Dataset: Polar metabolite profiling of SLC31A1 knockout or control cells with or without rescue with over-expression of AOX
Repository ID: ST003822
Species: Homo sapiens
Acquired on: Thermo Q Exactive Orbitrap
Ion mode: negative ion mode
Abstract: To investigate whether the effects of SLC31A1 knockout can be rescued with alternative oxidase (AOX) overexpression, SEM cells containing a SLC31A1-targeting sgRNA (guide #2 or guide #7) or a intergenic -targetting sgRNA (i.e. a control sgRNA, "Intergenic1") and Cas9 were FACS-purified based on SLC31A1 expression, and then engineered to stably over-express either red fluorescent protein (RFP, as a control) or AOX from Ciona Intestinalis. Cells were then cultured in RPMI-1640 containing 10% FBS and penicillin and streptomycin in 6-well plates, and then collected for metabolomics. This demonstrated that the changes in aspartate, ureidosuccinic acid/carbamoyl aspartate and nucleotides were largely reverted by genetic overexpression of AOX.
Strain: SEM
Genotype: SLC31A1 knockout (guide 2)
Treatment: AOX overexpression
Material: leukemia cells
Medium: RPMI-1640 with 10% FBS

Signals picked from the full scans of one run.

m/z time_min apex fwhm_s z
94.981 8.53 4.0e6 9 -
339.075 8.55 2.5e7 10 1
338.078 8.55 5.9e6 10 -
365.054 8.55 3.2e6 12 1
245.031 8.55 3.1e6 17 1
130.051 8.58 1.9e6 13 -
101.024 8.63 4.0e6 10 -
89.024 8.63 3.1e6 31 -
94.981 8.65 4.8e6 40 -
265.057 8.67 3.4e6 19 -
349.059 8.68 4.0e6 6 1
119.035 8.68 2.7e6 13 -
435.079 8.68 2.2e6 26 -
175.085 8.70 3.3e6 7 -
341.073 8.70 3.2e6 9 -
339.058 8.70 3.2e6 27 -
368.056 8.70 1.8e6 9 -
112.988 8.70 1.7e6 15 -
175.015 8.73 9.6e6 16 -
124.007 8.75 1.5e7 12 -
300.040 8.78 5.1e6 12 1
175.013 8.78 3.3e6 9 -
175.017 8.80 1.7e7 9 -
71.014 8.80 3.3e6 7 -
175.025 8.85 2.9e9 25 1
351.058 8.85 7.1e7 20 1
115.004 8.85 5.9e7 25 -
394.966 8.85 1.9e7 3 1
87.009 8.85 1.8e7 12 -
373.040 8.85 5.2e6 24 -
174.017 8.85 4.9e6 28 -
358.047 8.85 3.5e6 26 -
306.986 8.85 2.6e6 4 -
257.981 8.85 2.1e6 4 1
86.001 8.85 1.9e6 21 -
99.009 8.87 3.4e6 41 -
142.999 8.87 2.7e6 49 -
175.009 8.90 3.7e6 7 -
112.988 8.90 3.5e6 15 -
116.007 8.90 2.6e6 24 -
85.030 8.90 2.4e6 31 -
346.057 8.92 3.4e6 13 -
175.018 8.92 1.9e7 7 1
359.043 8.92 1.4e7 25 1
127.004 8.92 9.0e6 28 -
174.964 8.92 8.3e6 22 -
113.024 8.92 5.5e6 27 -
522.088 8.92 3.1e6 10 -
178.032 8.92 2.8e6 19 -
331.072 8.95 3.9e6 64 -
71.014 8.95 2.9e6 6 -
175.088 8.97 6.7e6 7 -
145.062 9.00 3.0e6 15 -
175.018 9.02 2.0e7 10 -
175.086 9.05 5.7e6 7 -
71.014 9.05 1.9e6 9 -
111.009 9.07 4.7e6 36 -
391.089 9.10 2.4e6 28 -
131.046 9.10 1.7e6 10 -
406.009 9.11 1.9e6 12 1
135.030 9.12 5.9e6 15 -
195.051 9.12 1.9e6 13 -
247.046 9.17 2.2e6 28 -
112.988 9.17 2.0e6 22 -
367.053 9.19 1.1e7 33 -
385.063 9.19 3.4e6 31 1
277.944 9.24 4.8e6 10 1
305.052 9.24 2.5e6 27 -
323.063 9.24 2.5e6 34 -
375.038 9.24 2.1e6 25 1
135.030 9.27 5.5e6 12 -
321.047 9.27 1.8e6 24 -
128.035 9.32 3.7e6 6 -
409.100 9.34 4.5e6 39 -
175.017 9.34 2.4e6 12 -
146.046 9.39 5.5e7 12 -
277.057 9.39 9.6e6 37 -
335.063 9.39 2.6e6 13 -
128.035 9.42 8.2e6 12 1
147.049 9.42 3.1e6 9 -
135.030 9.44 5.4e6 10 -
435.079 9.47 1.0e7 13 1
174.041 9.47 4.5e6 10 1
75.009 9.52 1.0e7 6 -
182.059 9.54 5.3e6 13 1
96.970 9.57 5.5e6 13 -
244.059 9.57 3.5e6 12 -
304.061 9.61 9.5e6 12 1
503.055 9.61 2.0e7 10 1
89.024 9.61 2.7e6 27 -
506.059 9.61 2.2e6 10 1
87.009 9.69 1.0e7 9 -
171.007 9.71 7.0e6 10 -
85.030 9.71 2.4e6 9 -
135.030 9.76 4.8e6 16 -
89.024 9.79 2.9e6 27 -
87.009 9.81 2.1e7 9 -
94.981 9.84 5.4e6 18 -
117.019 9.84 3.2e6 4 -
426.023 9.86 2.2e7 13 1
